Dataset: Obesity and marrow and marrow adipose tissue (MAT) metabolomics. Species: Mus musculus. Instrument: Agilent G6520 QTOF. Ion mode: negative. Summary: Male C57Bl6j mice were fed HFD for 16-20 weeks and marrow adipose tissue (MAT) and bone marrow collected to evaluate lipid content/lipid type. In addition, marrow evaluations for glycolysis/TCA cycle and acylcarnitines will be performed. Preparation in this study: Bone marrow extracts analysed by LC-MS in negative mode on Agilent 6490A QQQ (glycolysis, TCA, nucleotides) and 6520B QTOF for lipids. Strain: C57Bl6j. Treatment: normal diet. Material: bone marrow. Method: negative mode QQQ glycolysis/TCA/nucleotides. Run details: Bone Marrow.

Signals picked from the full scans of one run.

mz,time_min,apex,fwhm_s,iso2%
366.888,28.55,1.6e3,298,-
463.273,28.59,1.2e3,14,-
249.033,28.62,2.1e3,12,-
274.053,28.64,1.5e3,172,-
312.908,28.65,1.8e3,105,-
463.268,28.69,1.3e3,26,-
529.290,28.69,1.1e3,42,-
345.092,28.72,1.3e3,45,-
233.925,28.77,2.7e3,358,-
173.958,28.84,1.1e3,35,-
249.032,28.87,2.4e3,26,-
59.014,28.90,1.3e3,10,-
515.284,28.92,1.2e3,62,-
339.035,29.07,1.2e3,138,-
330.919,29.08,1.1e3,14,-
174.958,29.13,1.0e3,12,-
279.232,29.18,1.1e3,13,-
488.284,29.25,1.2e3,71,-
173.958,29.25,1.1e3,78,-
330.920,29.25,1.1e3,15,-
327.017,29.27,1.2e3,47,-
463.270,29.27,1.1e3,51,-
227.202,29.32,1.1e3,24,-
489.281,29.40,1.9e3,101,-
134.895,29.42,1.3e3,76,-
176.046,29.45,1.0e3,138,-
284.269,29.47,1.6e3,176,-
380.979,29.48,1.0e3,82,-
249.032,29.53,2.6e3,11,-
234.924,29.53,2.5e3,361,-
256.238,29.53,1.9e3,229,-
503.282,29.58,1.3e3,10,-
311.170,29.63,1.1e3,133,-
345.091,29.68,1.4e3,74,-
503.278,29.75,1.3e3,70,-
421.231,29.80,1.2e3,21,-
287.913,29.81,2.1e3,369,-
227.204,29.98,1.2e3,44,-
330.921,29.98,1.1e3,77,-
59.015,30.01,1.2e3,5,-
470.260,30.06,1.0e3,27,-
312.909,30.11,1.7e3,79,-
292.893,30.16,2.8e3,217,-
339.034,30.26,1.2e3,14,-
59.015,30.33,1.5e3,7,-
306.079,30.41,1.2e3,9,-
327.019,30.51,1.4e3,74,-
281.250,30.96,2.6e3,218,-
312.909,30.96,1.5e3,78,-
339.036,31.11,1.3e3,124,-
461.272,31.26,1.1e3,55,-
209.935,31.27,1.2e3,194,-
279.234,31.29,1.6e3,243,-
176.046,31.82,1.1e3,210,-
59.014,31.87,1.4e3,7,-
312.907,31.97,1.4e3,27,-
306.080,32.13,1.1e3,9,-
268.902,32.38,1.2e3,294,-
312.908,32.57,1.3e3,53,-
327.018,32.90,1.3e3,181,-
162.839,32.90,1.1e3,59,-
253.218,32.90,1.1e3,69,-
253.220,33.08,1.1e3,21,-
116.072,33.15,1.2e3,38,-
312.906,33.21,1.3e3,6,-
197.809,33.25,1.1e3,113,-
268.901,33.28,1.3e3,21,-
256.238,33.30,1.9e3,139,-
339.036,33.30,1.2e3,88,-
312.909,33.31,1.2e3,38,-
312.909,33.94,1.2e3,19,-
327.018,33.99,1.0e3,33,-
249.973,34.19,1.1e3,6,-
253.218,34.22,1.2e3,93,-
